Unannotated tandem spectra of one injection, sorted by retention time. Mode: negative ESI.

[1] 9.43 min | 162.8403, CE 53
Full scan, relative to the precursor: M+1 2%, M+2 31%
idx mz INTENSITY
1 91.9917 9
2 162.8406 999

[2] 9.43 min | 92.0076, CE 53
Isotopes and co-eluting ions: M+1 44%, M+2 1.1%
idx mz INTENSITY
1 91.0489 672
2 91.3826 515
3 91.9901 999

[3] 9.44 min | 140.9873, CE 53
idx mz INTENSITY
1 57.1399 497
2 82.9090 492
3 91.9897 999
4 116.8477 570

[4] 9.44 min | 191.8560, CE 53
idx mz INTENSITY
1 61.9884 999
2 91.9889 211
3 91.9937 184
4 145.8636 660
5 161.9333 140
6 163.8743 359

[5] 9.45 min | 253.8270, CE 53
idx mz INTENSITY
1 61.9884 999
2 91.9911 734
3 182.8818 906
4 217.8516 676

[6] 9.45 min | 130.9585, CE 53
idx mz INTENSITY
1 52.6595 979
2 56.2990 988
3 61.4109 999
4 67.0633 904
5 90.3800 960

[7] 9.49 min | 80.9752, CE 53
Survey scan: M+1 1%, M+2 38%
idx mz INTENSITY
1 51.1918 999
2 52.4420 883
3 63.2943 898

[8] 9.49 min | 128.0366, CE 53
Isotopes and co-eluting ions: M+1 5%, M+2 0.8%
idx mz INTENSITY
1 57.1852 40
2 62.2220 55
3 66.5721 47
4 86.7067 64
5 116.6045 55
6 120.9884 61
7 128.0368 999

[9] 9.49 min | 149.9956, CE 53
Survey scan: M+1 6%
idx mz INTENSITY
1 54.9064 282
2 76.0091 292
3 86.9562 338
4 91.9920 999
5 108.9356 293
6 149.9959 716

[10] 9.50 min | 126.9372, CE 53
idx mz INTENSITY
1 58.0902 135
2 72.0656 166
3 82.9465 999
4 91.9930 197
5 106.1240 168

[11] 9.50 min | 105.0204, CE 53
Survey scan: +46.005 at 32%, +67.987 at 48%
idx mz INTENSITY
1 56.9889 236
2 59.0137 643
3 72.9935 372
4 75.0089 474
5 91.9894 284
6 105.0207 999

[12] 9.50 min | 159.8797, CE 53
idx mz INTENSITY
1 61.9884 790
2 62.0323 271
3 82.8933 313
4 91.9933 412
5 141.8697 925
6 159.8802 999

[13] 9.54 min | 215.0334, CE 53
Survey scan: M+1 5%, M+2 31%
idx mz INTENSITY
1 58.0339 122
2 61.9883 567
3 70.0967 127
4 73.0283 134
5 81.0142 137
6 91.9863 132
7 122.8957 999
8 169.0457 144

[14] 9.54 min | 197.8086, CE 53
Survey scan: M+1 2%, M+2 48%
idx mz INTENSITY
1 91.9908 37
2 160.8436 369
3 162.8405 999
4 197.8087 274

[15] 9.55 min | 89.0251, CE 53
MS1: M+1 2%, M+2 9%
idx mz INTENSITY
1 61.5814 31
2 86.5152 28
3 86.7901 30
4 89.0250 999

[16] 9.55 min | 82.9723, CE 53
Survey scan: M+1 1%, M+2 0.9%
idx mz INTENSITY
1 51.8554 730
2 55.5406 861
3 56.1608 889
4 62.2815 924
5 63.9136 756
6 71.4797 999

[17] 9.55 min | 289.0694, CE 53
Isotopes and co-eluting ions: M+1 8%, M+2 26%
idx mz INTENSITY
1 56.7107 406
2 60.6825 533
3 91.9914 999
4 121.6127 551
5 191.8996 594
6 214.9149 860
7 259.4686 520

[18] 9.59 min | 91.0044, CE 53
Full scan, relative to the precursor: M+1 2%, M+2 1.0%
idx mz INTENSITY
1 56.2570 970
2 58.7068 999
3 89.4249 991

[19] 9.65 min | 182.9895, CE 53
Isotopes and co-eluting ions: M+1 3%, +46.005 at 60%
idx mz INTENSITY
1 68.9959 999
2 112.9871 247

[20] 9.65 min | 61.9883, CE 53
idx mz INTENSITY
1 61.9884 999

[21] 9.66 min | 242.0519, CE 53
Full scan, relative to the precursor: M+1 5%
idx mz INTENSITY
1 61.9883 999

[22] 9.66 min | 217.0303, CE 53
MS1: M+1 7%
idx mz INTENSITY
1 69.9709 733
2 75.0421 768
3 79.0508 780
4 87.1101 826
5 91.9885 999
6 147.8627 846
7 154.8391 827

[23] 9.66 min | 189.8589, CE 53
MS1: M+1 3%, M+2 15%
idx mz INTENSITY
1 61.9883 999
2 74.9885 35
3 91.9927 66
4 143.8666 666
5 161.8770 343
6 189.8588 86

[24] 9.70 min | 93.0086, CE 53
idx mz INTENSITY
1 50.9420 362
2 65.0145 999
3 93.0103 587

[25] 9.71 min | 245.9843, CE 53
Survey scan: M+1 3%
idx mz INTENSITY
1 61.9884 999
2 91.9920 59

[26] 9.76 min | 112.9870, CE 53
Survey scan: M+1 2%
idx mz INTENSITY
1 68.9959 999
2 112.9871 37

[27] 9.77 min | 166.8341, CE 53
idx mz INTENSITY
1 68.9958 538
2 90.9567 296
3 91.9923 654
4 166.8345 999

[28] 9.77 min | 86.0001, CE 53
idx mz INTENSITY
1 53.6067 146
2 60.2199 192
3 76.2852 157
4 86.0003 999

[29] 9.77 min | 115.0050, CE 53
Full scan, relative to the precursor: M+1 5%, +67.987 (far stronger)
idx mz INTENSITY
1 55.3173 758
2 59.6781 725
3 67.3905 787
4 72.0385 833
5 76.7692 807
6 85.3261 999
7 93.8265 826
8 103.2512 954
9 107.5582 906

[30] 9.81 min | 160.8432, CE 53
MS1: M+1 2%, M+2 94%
idx mz INTENSITY
1 54.0356 7
2 63.0425 7
3 71.0140 8
4 121.9657 8
5 160.8434 999

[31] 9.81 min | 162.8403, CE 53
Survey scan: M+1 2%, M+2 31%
idx mz INTENSITY
1 60.0238 7
2 162.8405 999

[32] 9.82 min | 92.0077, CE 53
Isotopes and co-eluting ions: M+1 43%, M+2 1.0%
idx mz INTENSITY
1 57.9854 873
2 66.3024 696
3 67.2763 768
4 78.2753 792
5 78.3125 689
6 86.7050 999

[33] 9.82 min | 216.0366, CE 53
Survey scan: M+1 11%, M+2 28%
idx mz INTENSITY
1 56.0319 899
2 88.9156 999
3 91.9896 894
4 92.1130 779
5 180.8083 870

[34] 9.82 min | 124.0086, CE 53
idx mz INTENSITY
1 52.9821 38
2 79.9579 420
3 80.9657 999
4 91.9919 63
5 124.0089 103

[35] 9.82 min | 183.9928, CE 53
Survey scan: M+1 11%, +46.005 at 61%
idx mz INTENSITY
1 68.9958 999
2 69.9993 505
3 91.9915 148
4 112.9872 109
5 113.9902 201

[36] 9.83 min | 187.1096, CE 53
idx mz INTENSITY
1 61.9883 999
2 91.9916 996
3 141.8695 559
4 187.1093 441

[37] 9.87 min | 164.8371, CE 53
idx mz INTENSITY
1 51.6366 182
2 52.3619 188
3 56.1325 170
4 61.1556 226
5 68.3788 214
6 131.4509 243
7 164.8371 999

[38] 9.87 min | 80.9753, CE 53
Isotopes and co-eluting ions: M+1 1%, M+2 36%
idx mz INTENSITY
1 56.8349 955
2 60.2405 787
3 62.5655 921
4 62.5834 841
5 73.2394 986
6 77.0835 999

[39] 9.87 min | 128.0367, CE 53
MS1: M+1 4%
idx mz INTENSITY
1 54.9886 48
2 70.0581 51
3 107.9979 53
4 128.0369 999

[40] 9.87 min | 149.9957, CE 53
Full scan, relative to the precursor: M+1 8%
idx mz INTENSITY
1 67.5492 253
2 76.3130 282
3 91.9928 999
4 96.8231 344
5 108.4667 299
6 133.5683 306
7 149.9953 800

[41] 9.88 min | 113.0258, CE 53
idx mz INTENSITY
1 68.9959 999
2 85.0301 33

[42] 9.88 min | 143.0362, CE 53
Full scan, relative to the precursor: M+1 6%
idx mz INTENSITY
1 51.6898 818
2 52.3974 999
3 52.7141 888
4 57.9296 851
5 81.9064 924
6 84.3717 985

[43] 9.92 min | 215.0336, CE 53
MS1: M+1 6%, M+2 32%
idx mz INTENSITY
1 61.6151 851
2 63.0738 849
3 88.7533 940
4 106.0339 999

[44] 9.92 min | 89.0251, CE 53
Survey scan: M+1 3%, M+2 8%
idx mz INTENSITY
1 55.1487 22
2 59.0139 54
3 89.0251 999

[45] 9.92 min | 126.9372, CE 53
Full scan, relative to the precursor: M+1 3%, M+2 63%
idx mz INTENSITY
1 50.2113 106
2 51.1916 96
3 75.1977 107
4 82.8304 110
5 82.9467 999
6 121.7358 111

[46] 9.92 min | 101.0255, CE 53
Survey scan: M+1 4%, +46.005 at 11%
idx mz INTENSITY
1 54.5060 306
2 63.5113 306
3 83.8976 331
4 84.2304 391
5 91.9916 999

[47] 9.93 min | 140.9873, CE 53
idx mz INTENSITY
1 87.5631 999
2 88.0241 780
3 104.0684 969
4 120.2550 806
5 120.3247 897

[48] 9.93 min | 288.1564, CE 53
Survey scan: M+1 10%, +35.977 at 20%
idx mz INTENSITY
1 55.8997 576
2 65.6340 540
3 71.4379 541
4 75.6744 637
5 91.8890 732
6 96.6475 658
7 149.5721 811
8 224.3556 766
9 288.1602 999

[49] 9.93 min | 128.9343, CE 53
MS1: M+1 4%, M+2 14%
idx mz INTENSITY
1 53.3963 182
2 58.1001 179
3 66.4990 199
4 84.9437 999
5 107.1773 210

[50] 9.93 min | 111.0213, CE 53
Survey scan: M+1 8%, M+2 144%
idx mz INTENSITY
1 50.8218 253
2 55.8294 200
3 63.5954 211
4 64.5497 238
5 85.0354 217
6 111.0215 999

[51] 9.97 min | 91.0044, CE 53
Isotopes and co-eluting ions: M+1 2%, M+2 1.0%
idx mz INTENSITY
1 57.0330 963
2 59.5014 979
3 74.7622 999

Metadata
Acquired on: Thermo Q Exactive Orbitrap
Run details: run type: pooled QC; material: Duodenum; chromatography: HILIC; Merck SeQuant ZIC-HILIC (150 x 2.1 mm, 5 µm)
Dataset: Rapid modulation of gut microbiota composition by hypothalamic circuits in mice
